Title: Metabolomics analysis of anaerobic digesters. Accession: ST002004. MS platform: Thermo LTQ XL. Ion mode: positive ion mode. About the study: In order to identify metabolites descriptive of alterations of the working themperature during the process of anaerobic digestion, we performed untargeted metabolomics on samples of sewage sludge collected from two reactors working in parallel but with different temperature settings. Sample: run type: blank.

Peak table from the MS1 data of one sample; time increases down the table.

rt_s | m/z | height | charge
251 | 60.044 | 3.4e5 | -
251 | 89.079 | 8.4e3 | -
251 | 496.419 | 8.2e3 | -
251 | 377.326 | 5.6e3 | -
252 | 124.087 | 5.0e3 | -
254 | 171.149 | 9.4e4 | -
255 | 286.106 | 9.2e3 | -
256 | 82.052 | 6.2e3 | -
257 | 113.045 | 5.8e3 | -
258 | 60.044 | 3.4e5 | 1
258 | 224.185 | 5.1e3 | -
259 | 59.060 | 1.8e5 | -
260 | 165.113 | 5.1e3 | -
262 | 60.044 | 3.5e5 | -
263 | 74.096 | 6.9e4 | -
263 | 111.066 | 5.0e4 | -
263 | 326.064 | 6.2e3 | -
263 | 65.019 | 5.2e3 | -
265 | 268.097 | 6.2e3 | -
266 | 286.121 | 9.2e3 | -
266 | 79.029 | 6.0e3 | -
267 | 394.352 | 1.1e4 | -
267 | 423.995 | 4.9e3 | -
268 | 59.060 | 2.0e5 | -
268 | 358.367 | 8.7e3 | -
268 | 512.414 | 7.9e3 | -
268 | 172.132 | 7.6e3 | -
268 | 288.117 | 7.6e3 | -
268 | 125.070 | 4.9e3 | -
268 | 95.060 | 4.8e3 | -
270 | 715.064 | 5.4e3 | -
271 | 268.097 | 8.4e3 | -
271 | 408.368 | 7.0e3 | -
274 | 112.896 | 9.0e3 | -
274 | 152.959 | 7.0e3 | -
275 | 81.044 | 7.2e3 | -
278 | 284.221 | 5.1e3 | -
279 | 59.060 | 2.1e5 | -
279 | 199.180 | 1.3e4 | -
279 | 326.067 | 9.5e3 | -
